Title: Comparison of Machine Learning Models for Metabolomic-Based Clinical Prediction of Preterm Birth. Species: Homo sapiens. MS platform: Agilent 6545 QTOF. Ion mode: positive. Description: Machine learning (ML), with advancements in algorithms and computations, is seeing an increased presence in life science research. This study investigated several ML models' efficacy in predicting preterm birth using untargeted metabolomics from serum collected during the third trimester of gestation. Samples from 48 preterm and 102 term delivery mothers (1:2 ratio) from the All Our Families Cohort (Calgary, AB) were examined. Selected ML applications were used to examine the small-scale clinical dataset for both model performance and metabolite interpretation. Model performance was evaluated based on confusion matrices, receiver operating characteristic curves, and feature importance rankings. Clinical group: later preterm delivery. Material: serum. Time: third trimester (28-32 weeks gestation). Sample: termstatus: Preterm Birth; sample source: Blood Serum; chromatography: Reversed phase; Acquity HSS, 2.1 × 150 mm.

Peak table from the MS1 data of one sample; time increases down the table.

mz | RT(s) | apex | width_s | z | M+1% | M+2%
791.798 | 289 | 8.5e2 | 5 | - | - | -
416.749 | 289 | 8.5e2 | 10 | - | - | -
684.852 | 289 | 8.0e2 | 3 | 2 | 124 | -
894.513 | 289 | 6.9e2 | 14 | 2 | 169 | -
432.708 | 289 | 6.9e2 | 3 | 2 | 59 | -
781.950 | 289 | 6.3e2 | 16 | 2 | 103 | -
152.107 | 289 | 6.2e2 | 5 | - | - | -
543.313 | 289 | 5.4e2 | 27 | - | - | -
165.089 | 289 | 2.2e3 | 3 | - | - | -
864.407 | 289 | 1.8e3 | 3 | 1 | 38 | -
698.405 | 289 | 1.0e3 | 12 | - | - | -
840.485 | 289 | 7.6e2 | 11 | - | - | -
950.046 | 289 | 6.1e2 | 11 | - | - | -
580.345 | 289 | 1.5e3 | 8 | 1 | 38 | -
429.268 | 289 | 9.1e2 | 3 | - | - | -
838.978 | 289 | 5.9e2 | 14 | - | - | -
451.681 | 289 | 5.7e2 | 3 | - | - | -
127.539 | 289 | 5.7e2 | 3 | - | - | -
301.457 | 289 | 5.3e2 | 3 | - | - | -
446.295 | 290 | 4.0e3 | 3 | 1 | 21 | -
272.185 | 290 | 2.6e3 | 3 | - | - | -
242.211 | 290 | 9.5e2 | 4 | - | - | -
790.954 | 290 | 6.3e2 | 14 | - | - | -
887.517 | 290 | 5.4e2 | 26 | - | - | -
219.060 | 290 | 5.3e2 | 3 | - | - | -
318.165 | 290 | 3.1e3 | 3 | 2 | 25 | -
475.324 | 290 | 1.4e3 | 3 | 1 | 23 | -
676.668 | 290 | 1.2e3 | 4 | 3 | 110 | -
942.046 | 290 | 1.0e3 | 11 | - | - | -
698.905 | 290 | 6.9e2 | 11 | - | - | -
819.164 | 290 | 6.0e2 | 7 | 2 | 57 | -
224.126 | 290 | 1.9e3 | 3 | - | - | -
191.068 | 290 | 1.8e3 | 4 | - | - | -
123.081 | 290 | 1.4e3 | 3 | - | - | -
184.133 | 290 | 7.9e2 | 4 | - | - | -
655.534 | 290 | 7.9e2 | 7 | - | - | -
837.483 | 290 | 7.1e2 | 15 | - | - | -
726.917 | 290 | 6.0e2 | 14 | - | - | -
638.383 | 290 | 5.4e2 | 26 | - | - | -
655.734 | 291 | 9.8e2 | 8 | - | - | -
151.075 | 291 | 9.5e2 | 3 | - | - | -
203.067 | 291 | 6.5e2 | 6 | - | - | -
896.017 | 291 | 6.3e2 | 12 | - | - | -
95.086 | 291 | 5.9e2 | 6 | - | - | -
576.351 | 291 | 5.4e2 | 16 | 3 | 89 | -
788.466 | 291 | 2.0e3 | 15 | - | - | -
201.112 | 291 | 1.3e3 | 4 | - | - | -
950.549 | 291 | 1.2e3 | 11 | - | - | -
297.180 | 291 | 1.2e3 | 3 | - | - | -
893.518 | 291 | 6.9e2 | 25 | 2 | 104 | -
202.144 | 291 | 6.2e2 | 3 | - | - | -
183.101 | 291 | 5.7e2 | 4 | - | - | -
941.544 | 291 | 1.1e3 | 14 | 1 | 83 | -
455.261 | 291 | 8.2e2 | 3 | - | - | -
172.133 | 291 | 7.4e2 | 12 | - | - | -
749.446 | 291 | 5.5e2 | 22 | - | - | -
810.475 | 291 | 5.4e2 | 16 | - | - | -
200.084 | 291 | 5.4e2 | 3 | - | - | -
656.137 | 291 | 5.3e2 | 3 | - | - | -
538.809 | 292 | 1.6e3 | 16 | - | - | -
472.283 | 292 | 9.9e2 | 12 | - | - | -
240.125 | 292 | 7.2e2 | 5 | - | - | -
837.985 | 292 | 6.8e2 | 15 | - | - | -
124.533 | 292 | 5.6e2 | 2 | - | - | -
613.375 | 292 | 5.2e2 | 5 | 1 | 51 | -
225.109 | 292 | 4.1e3 | 6 | 1 | 11 | -
483.275 | 292 | 1.5e3 | 15 | 2 | 55 | -
317.156 | 292 | 1.3e3 | 10 | - | - | -
951.050 | 292 | 8.7e2 | 11 | 2 | 83 | -
901.523 | 292 | 6.2e2 | 19 | 2 | 87 | -
229.104 | 292 | 2.3e3 | 6 | - | - | -
809.973 | 292 | 7.6e2 | 11 | - | - | -
949.548 | 292 | 6.6e2 | 18 | - | - | -
461.293 | 293 | 1.3e3 | 12 | 2 | 60 | -
997.078 | 293 | 7.5e2 | 11 | 2 | 132 | -
846.506 | 293 | 4.1e3 | 18 | 1 | 44 | -
957.573 | 293 | 2.7e3 | 16 | 1 | 55 | -
372.224 | 293 | 1.8e3 | 3 | - | - | -
352.164 | 293 | 3.7e3 | 3 | 1 | 20 | -
140.107 | 293 | 2.8e3 | 3 | - | - | -
650.734 | 293 | 5.7e2 | 10 | - | - | -
893.017 | 293 | 5.4e2 | 14 | - | - | -
153.054 | 294 | 2.0e3 | 3 | - | - | -
162.089 | 294 | 1.7e3 | 3 | - | - | -
528.319 | 294 | 6.4e2 | 18 | - | - | -
227.088 | 294 | 5.9e2 | 10 | - | - | -
956.556 | 294 | 5.3e2 | 24 | - | - | -
958.056 | 294 | 5.3e2 | 15 | - | - | -
181.084 | 294 | 2.1e3 | 4 | - | - | -
315.134 | 294 | 9.3e2 | 3 | - | - | -
753.938 | 294 | 7.3e2 | 13 | 2 | 106 | -
998.082 | 294 | 6.5e2 | 12 | - | - | -
948.550 | 294 | 6.1e2 | 17 | 2 | 84 | -
601.351 | 294 | 5.3e2 | 20 | - | - | -
900.530 | 294 | 9.0e2 | 21 | - | - | -
613.711 | 294 | 5.2e2 | 11 | - | - | -
239.125 | 295 | 3.3e3 | 3 | - | - | -
483.288 | 295 | 1.4e3 | 3 | 1 | 30 | -
539.312 | 295 | 1.3e3 | 14 | 2 | 44 | -
182.088 | 295 | 6.4e2 | 7 | - | - | -
809.472 | 295 | 8.6e2 | 12 | - | - | -
594.344 | 295 | 1.9e3 | 16 | - | - | -
516.827 | 295 | 1.0e3 | 14 | 2 | 65 | -
243.120 | 296 | 3.8e3 | 6 | 1 | 9 | -
221.079 | 296 | 2.2e3 | 4 | - | - | -
899.533 | 296 | 1.4e3 | 14 | - | - | -
703.413 | 296 | 1.2e3 | 12 | 1 | 54 | -
527.818 | 296 | 8.7e2 | 14 | - | - | -
844.491 | 296 | 5.9e2 | 26 | - | - | -
199.094 | 296 | 2.9e3 | 3 | - | - | -
199.131 | 296 | 8.1e2 | 3 | - | - | -
486.189 | 296 | 7.3e2 | 3 | - | - | -
658.380 | 296 | 5.8e2 | 5 | - | - | -
340.177 | 296 | 2.8e3 | 3 | 2 | 38 | -
657.369 | 296 | 1.6e3 | 3 | - | - | -
217.154 | 296 | 6.0e2 | 4 | - | - | -
595.346 | 296 | 5.6e2 | 17 | - | - | -
971.371 | 296 | 5.3e2 | 3 | 1 | 54 | -
383.196 | 297 | 8.2e2 | 3 | - | - | -
583.350 | 297 | 7.0e2 | 16 | - | - | -
247.093 | 297 | 6.7e2 | 4 | - | - | -
865.005 | 297 | 6.7e2 | 10 | 2 | 124 | -
649.877 | 297 | 1.7e3 | 15 | 1 | 37 | -
435.218 | 297 | 8.3e2 | 5 | - | - | -
178.086 | 297 | 8.1e2 | 3 | - | - | -
329.184 | 297 | 7.0e2 | 4 | - | - | -
628.394 | 297 | 6.0e2 | 15 | - | - | -
594.844 | 297 | 1.3e3 | 15 | - | - | -
345.187 | 297 | 7.3e2 | 8 | - | - | -
694.417 | 297 | 5.5e2 | 18 | - | - | -
329.156 | 298 | 1.6e3 | 4 | - | - | -
490.320 | 298 | 1.5e3 | 3 | 1 | 28 | -
238.143 | 298 | 1.1e3 | 4 | - | - | -
288.033 | 298 | 1.1e3 | 3 | - | - | -
572.360 | 298 | 1.0e3 | 13 | 2 | 54 | -
169.086 | 298 | 9.9e2 | 5 | - | - | -
124.534 | 298 | 6.8e2 | 3 | - | - | -
815.483 | 298 | 6.2e2 | 14 | - | - | -
265.104 | 298 | 1.3e3 | 5 | - | - | -
109.065 | 298 | 1.3e3 | 3 | - | - | -
279.181 | 298 | 2.3e3 | 3 | - | - | -
359.166 | 299 | 9.8e2 | 4 | - | - | -
920.539 | 299 | 7.0e2 | 12 | 2 | 86 | -
566.330 | 299 | 7.0e2 | 4 | - | - | -
712.418 | 299 | 6.6e2 | 17 | - | - | -
208.096 | 299 | 5.3e2 | 3 | - | - | -
465.266 | 299 | 2.3e3 | 5 | 1 | 23 | -
140.095 | 299 | 1.8e3 | 3 | - | - | -
750.452 | 299 | 5.9e2 | 16 | - | - | -
742.302 | 299 | 1.2e3 | 3 | 1 | 34 | -
814.481 | 299 | 9.4e2 | 13 | - | - | -
627.894 | 299 | 7.5e2 | 14 | - | - | -
211.130 | 299 | 7.1e2 | 6 | - | - | -
638.885 | 299 | 5.8e2 | 18 | 2 | 95 | -
165.089 | 300 | 2.0e3 | 4 | - | - | -
650.381 | 300 | 1.5e3 | 16 | - | - | -
636.371 | 300 | 8.8e2 | 18 | - | - | -
683.426 | 300 | 7.3e2 | 15 | - | - | -
692.412 | 300 | 5.7e2 | 21 | - | - | -
271.115 | 300 | 2.0e3 | 4 | - | - | -
179.065 | 300 | 1.2e3 | 4 | - | - | -
921.542 | 300 | 5.3e2 | 16 | - | - | -
824.483 | 300 | 5.3e2 | 24 | - | - | -
221.115 | 301 | 3.8e3 | 4 | 1 | 12 | -
196.095 | 301 | 1.0e3 | 6 | - | - | -
231.122 | 301 | 7.5e2 | 3 | - | - | -
323.121 | 301 | 5.8e2 | 3 | - | - | -
976.072 | 301 | 5.7e2 | 11 | 2 | 122 | -
760.945 | 301 | 2.0e3 | 13 | 2 | 92 | -
175.073 | 301 | 1.9e3 | 4 | - | - | -
372.225 | 301 | 1.2e3 | 4 | 1 | 26 | -
705.412 | 301 | 2.1e3 | 15 | 2 | 73 | -
762.451 | 301 | 5.3e2 | 17 | - | - | -
109.101 | 302 | 4.2e3 | 3 | 1 | 9 | -
691.413 | 302 | 9.0e2 | 20 | - | - | -
204.104 | 302 | 6.8e2 | 5 | - | - | -
138.531 | 302 | 5.2e2 | 4 | - | - | -
816.480 | 302 | 2.1e3 | 14 | 2 | 80 | -
362.190 | 302 | 2.0e3 | 4 | 2 | 35 | -
105.033 | 302 | 1.5e3 | 3 | - | - | -
219.063 | 302 | 1.3e3 | 3 | - | - | -
701.393 | 302 | 6.2e2 | 3 | - | - | -
925.547 | 302 | 7.3e2 | 17 | 1 | 64 | -
131.002 | 302 | 6.5e2 | 6 | - | - | -
656.884 | 302 | 5.4e2 | 16 | - | - | -
281.032 | 302 | 5.2e2 | 3 | - | - | -
111.081 | 303 | 3.1e3 | 3 | - | - | -
235.094 | 303 | 1.5e3 | 4 | - | - | -
817.482 | 303 | 1.1e3 | 14 | - | - | -
153.091 | 303 | 1.4e3 | 4 | - | - | -
361.182 | 303 | 1.2e3 | 8 | - | - | -
215.127 | 303 | 9.6e2 | 5 | - | - | -
257.099 | 303 | 9.3e2 | 4 | - | - | -
125.541 | 303 | 6.8e2 | 4 | - | - | -
171.101 | 303 | 6.4e2 | 8 | - | - | -
245.125 | 303 | 6.4e2 | 4 | - | - | -
802.479 | 303 | 7.6e2 | 16 | - | - | -
767.953 | 303 | 7.0e2 | 11 | 2 | 89 | -
114.092 | 304 | 1.1e3 | 4 | - | - | -
823.486 | 304 | 7.6e2 | 16 | - | - | -
879.521 | 304 | 7.3e2 | 16 | - | - | -
747.438 | 304 | 6.3e2 | 22 | - | - | -
872.013 | 304 | 1.8e3 | 12 | 2 | 108 | -
983.081 | 304 | 1.3e3 | 13 | - | - | -
188.070 | 304 | 6.8e2 | 4 | - | - | -
984.582 | 304 | 6.0e2 | 18 | - | - | -
199.094 | 305 | 2.6e3 | 3 | - | - | -
219.099 | 305 | 1.1e3 | 4 | - | - | -
244.108 | 305 | 6.5e2 | 3 | - | - | -
858.506 | 305 | 6.0e2 | 22 | - | - | -
249.109 | 305 | 2.4e3 | 6 | 1 | 14 | -
149.552 | 305 | 7.8e2 | 3 | - | - | -
534.346 | 305 | 7.5e2 | 4 | - | - | -
263.087 | 305 | 6.5e2 | 4 | - | - | -
935.549 | 305 | 5.5e2 | 21 | - | - | -
927.548 | 306 | 1.7e3 | 14 | 2 | 98 | -
879.020 | 306 | 6.0e2 | 15 | - | - | -
873.517 | 306 | 5.8e2 | 19 | - | - | -
554.259 | 306 | 5.3e2 | 3 | - | - | -
177.089 | 306 | 2.9e3 | 4 | - | - | -
124.558 | 306 | 9.9e2 | 5 | - | - | -
934.552 | 306 | 6.3e2 | 15 | - | - | -
509.291 | 306 | 1.4e3 | 5 | 1 | 29 | -
984.083 | 306 | 1.0e3 | 12 | - | - | -
199.130 | 306 | 7.4e2 | 3 | - | - | -
823.988 | 306 | 6.6e2 | 16 | - | - | -
389.213 | 306 | 5.9e2 | 9 | - | - | -
352.126 | 306 | 5.8e2 | 7 | - | - | -
145.070 | 307 | 3.7e3 | 7 | - | - | -
384.203 | 307 | 1.6e3 | 4 | 2 | 32 | -
125.096 | 307 | 5.6e2 | 9 | - | - | -
189.089 | 307 | 3.6e3 | 3 | 1 | 10 | -
232.985 | 307 | 2.2e3 | 8 | - | - | -
983.583 | 307 | 1.7e3 | 12 | - | - | -
287.146 | 307 | 1.2e3 | 21 | - | - | -
267.995 | 307 | 8.9e2 | 8 | - | - | -
145.572 | 307 | 7.0e2 | 5 | - | - | -
935.055 | 308 | 6.3e2 | 15 | - | - | -
207.063 | 308 | 4.2e3 | 3 | 1 | 15 | -
483.293 | 309 | 1.1e3 | 4 | 1 | 38 | -
594.360 | 309 | 9.4e2 | 4 | 1 | 38 | -
300.216 | 309 | 1.4e3 | 3 | - | - | -
167.106 | 309 | 7.0e2 | 9 | - | - | -
682.238 | 309 | 6.5e2 | 3 | 2 | 75 | -
663.266 | 309 | 6.3e2 | 4 | 2 | 73 | -
990.588 | 309 | 6.0e2 | 19 | 2 | 72 | -
674.257 | 309 | 5.7e2 | 3 | 2 | 69 | -
109.101 | 310 | 3.1e3 | 4 | - | - | -
251.088 | 310 | 3.4e3 | 3 | 1 | 11 | -
266.003 | 310 | 8.0e2 | 3 | - | - | -
922.544 | 310 | 6.3e2 | 10 | - | - | -
269.099 | 311 | 3.4e3 | 3 | - | - | -
256.165 | 311 | 7.0e2 | 3 | - | - | -
583.329 | 311 | 2.6e3 | 3 | 1 | 23 | -
203.094 | 312 | 1.1e3 | 3 | - | - | -
164.105 | 312 | 1.0e3 | 4 | - | - | -
406.215 | 312 | 1.5e3 | 4 | 2 | 32 | -
240.121 | 312 | 1.4e3 | 3 | - | - | -
131.085 | 312 | 1.2e3 | 4 | - | - | -
405.208 | 312 | 1.1e3 | 8 | - | - | -
608.376 | 312 | 5.4e2 | 4 | - | - | -
553.318 | 312 | 8.2e2 | 5 | - | - | -
135.044 | 313 | 1.1e3 | 4 | - | - | -
150.091 | 313 | 9.2e2 | 6 | - | - | -
222.149 | 313 | 8.9e2 | 4 | - | - | -
107.513 | 313 | 7.5e2 | 4 | - | - | -
291.111 | 314 | 2.5e3 | 11 | - | - | -
207.159 | 314 | 1.7e3 | 10 | - | - | -
194.117 | 314 | 1.6e3 | 4 | - | - | -
315.177 | 315 | 5.4e2 | 9 | - | - | -
217.107 | 315 | 7.2e2 | 4 | - | - | -
312.144 | 315 | 5.7e2 | 5 | - | - | -
709.775 | 315 | 3.2e3 | 4 | 2 | 66 | -
698.784 | 315 | 2.4e3 | 3 | 2 | 90 | -
720.766 | 316 | 2.4e3 | 4 | 2 | 72 | -
316.172 | 316 | 2.0e3 | 5 | - | - | -
299.182 | 316 | 1.6e3 | 6 | - | - | -
135.081 | 316 | 6.6e2 | 7 | - | - | -
283.114 | 316 | 2.8e3 | 4 | 1 | 10 | -
717.758 | 316 | 2.2e3 | 3 | 2 | 68 | -
289.104 | 316 | 7.0e2 | 4 | - | - | -
241.141 | 316 | 5.8e2 | 16 | - | - | -
243.120 | 316 | 1.2e3 | 6 | - | - | -
222.110 | 316 | 1.2e3 | 3 | - | - | -
428.230 | 316 | 1.1e3 | 3 | 2 | 40 | -
123.057 | 317 | 1.4e3 | 9 | - | - | -
171.081 | 317 | 7.0e2 | 3 | - | - | -
279.120 | 317 | 2.5e3 | 4 | 1 | 16 | -
386.240 | 317 | 1.4e3 | 5 | - | - | -
325.171 | 317 | 7.5e2 | 3 | - | - | -
627.355 | 317 | 6.9e2 | 3 | - | - | -
297.130 | 317 | 2.0e3 | 5 | 1 | 17 | -
206.115 | 318 | 2.6e3 | 4 | - | - | -
208.131 | 318 | 3.7e3 | 5 | 1 | 12 | -
497.308 | 318 | 8.4e2 | 7 | - | - | -
144.062 | 318 | 1.1e3 | 2 | - | - | -
295.151 | 319 | 8.9e2 | 13 | - | - | -
383.203 | 319 | 6.0e2 | 4 | - | - | -
261.109 | 319 | 3.4e3 | 3 | 1 | 16 | -
218.094 | 320 | 1.6e3 | 3 | - | - | -
449.234 | 320 | 1.0e3 | 7 | - | - | -
271.078 | 320 | 7.0e2 | 3 | - | - | -
321.130 | 320 | 3.3e3 | 7 | - | - | -
327.177 | 320 | 7.6e2 | 9 | - | - | -
240.076 | 320 | 5.8e2 | 4 | - | - | -
245.114 | 321 | 2.1e3 | 4 | - | - | -
223.094 | 321 | 2.0e3 | 7 | - | - | -
267.156 | 321 | 1.0e3 | 5 | - | - | -
186.149 | 321 | 8.4e2 | 7 | - | - | -
238.141 | 321 | 6.2e2 | 4 | - | - | -
231.023 | 321 | 2.4e3 | 4 | - | - | -
209.114 | 321 | 2.2e3 | 11 | - | - | -
450.241 | 321 | 1.0e3 | 4 | 2 | 44 | -
220.094 | 321 | 5.9e2 | 2 | - | - | -
200.128 | 321 | 5.7e2 | 3 | - | - | -
480.284 | 321 | 7.8e2 | 7 | - | - | -
325.125 | 322 | 3.0e3 | 3 | 1 | 14 | -
163.073 | 322 | 1.0e3 | 4 | - | - | -
281.135 | 323 | 1.1e3 | 16 | - | - | -
209.048 | 323 | 8.5e2 | 6 | - | - | -
275.088 | 323 | 6.8e2 | 3 | - | - | -
189.095 | 323 | 6.0e2 | 7 | - | - | -
719.444 | 323 | 5.6e2 | 4 | - | - | -
215.065 | 323 | 1.8e3 | 6 | - | - | -
232.131 | 324 | 5.6e2 | 4 | - | - | -
472.256 | 324 | 7.5e2 | 3 | 2 | 69 | -
207.099 | 324 | 3.0e3 | 4 | - | - | -
218.211 | 324 | 2.0e3 | 3 | - | - | -
285.130 | 324 | 1.9e3 | 6 | - | - | -
223.130 | 324 | 1.7e3 | 3 | - | - | -
153.091 | 325 | 1.1e3 | 8 | - | - | -
197.117 | 325 | 2.2e3 | 3 | - | - | -
272.185 | 325 | 1.6e3 | 3 | - | - | -
657.698 | 325 | 7.7e2 | 4 | 2 | 67 | -
646.709 | 326 | 7.3e2 | 4 | 2 | 68 | -
197.079 | 326 | 2.2e3 | 3 | - | - | -
641.731 | 326 | 1.0e3 | 4 | 2 | 78 | -
649.714 | 326 | 8.7e2 | 4 | 2 | 71 | -
359.203 | 326 | 6.5e2 | 10 | - | - | -
331.172 | 326 | 6.4e2 | 12 | - | - | -
237.110 | 326 | 2.0e3 | 7 | - | - | -
127.539 | 326 | 7.6e2 | 3 | - | - | -
652.722 | 326 | 6.9e2 | 4 | 2 | 64 | -
179.106 | 326 | 6.2e2 | 9 | - | - | -
438.801 | 326 | 5.9e2 | 4 | 3 | 76 | -
219.060 | 326 | 5.5e2 | 4 | - | - | -
523.307 | 327 | 2.7e3 | 7 | 1 | 24 | -
107.070 | 327 | 7.6e2 | 4 | - | - | -
121.557 | 327 | 5.3e2 | 3 | - | - | -
247.086 | 327 | 1.4e3 | 3 | - | - | -
101.044 | 327 | 1.0e3 | 4 | - | - | -
145.017 | 327 | 6.8e2 | 3 | - | - | -
221.078 | 328 | 5.9e2 | 6 | - | - | -
186.956 | 328 | 5.2e2 | 44 | - | - | -
425.300 | 328 | 2.6e3 | 3 | 1 | 21 | -
373.182 | 328 | 1.9e3 | 3 | 1 | 16 | -
494.267 | 328 | 8.8e2 | 4 | - | - | -
493.260 | 328 | 7.0e2 | 8 | - | - | -
359.008 | 329 | 9.0e2 | 3 | - | - | -
241.104 | 329 | 8.1e2 | 12 | - | - | -
223.169 | 329 | 3.9e3 | 3 | 1 | 14 | -
183.082 | 329 | 8.8e2 | 4 | - | - | -
287.175 | 329 | 7.1e2 | 4 | - | - | -
283.114 | 329 | 5.4e2 | 6 | - | - | -
287.146 | 329 | 3.4e3 | 3 | 1 | 10 | -
191.068 | 329 | 3.1e3 | 4 | 1 | 9 | -
241.204 | 329 | 3.0e3 | 4 | 2 | 34 | -
123.081 | 329 | 1.3e3 | 3 | - | - | -
386.239 | 329 | 8.4e2 | 3 | - | - | -
608.376 | 329 | 6.0e2 | 10 | - | - | -
343.171 | 330 | 2.6e3 | 4 | 1 | 19 | -
182.190 | 330 | 6.4e2 | 4 | - | - | -
235.094 | 330 | 1.6e3 | 3 | - | - | -
309.166 | 330 | 8.4e2 | 7 | - | - | -
125.096 | 330 | 2.2e3 | 3 | - | - | -
268.085 | 330 | 1.8e3 | 4 | - | - | -
194.087 | 330 | 1.6e3 | 12 | - | - | -
155.060 | 330 | 5.7e2 | 4 | - | - | -
273.169 | 331 | 4.2e3 | 3 | 1 | 13 | -
171.102 | 331 | 3.6e3 | 3 | 1 | 14 | -
421.179 | 331 | 2.9e3 | 3 | 1 | 16 | -
139.007 | 331 | 2.7e3 | 4 | - | - | -
125.541 | 331 | 2.5e3 | 4 | - | - | -
214.143 | 331 | 1.5e3 | 3 | - | - | -
603.267 | 331 | 1.5e3 | 2 | 1 | 26 | -
284.057 | 331 | 1.3e3 | 4 | - | - | -
283.050 | 331 | 9.5e2 | 4 | - | - | -
135.049 | 331 | 9.3e2 | 4 | - | - | -
437.145 | 331 | 7.4e2 | 4 | - | - | -
259.119 | 331 | 7.1e2 | 2 | - | - | -
255.057 | 331 | 6.7e2 | 5 | - | - | -
291.179 | 331 | 5.5e2 | 3 | - | - | -
625.249 | 331 | 5.5e2 | 2 | - | - | -
180.033 | 331 | 1.6e3 | 4 | - | - | -
302.137 | 331 | 7.1e2 | 2 | - | - | -
431.134 | 331 | 5.6e2 | 2 | - | - | -
223.094 | 332 | 1.6e3 | 6 | - | - | -
160.057 | 332 | 9.2e2 | 5 | - | - | -
230.098 | 332 | 8.6e2 | 3 | - | - | -
516.282 | 332 | 5.4e2 | 4 | 2 | 55 | -
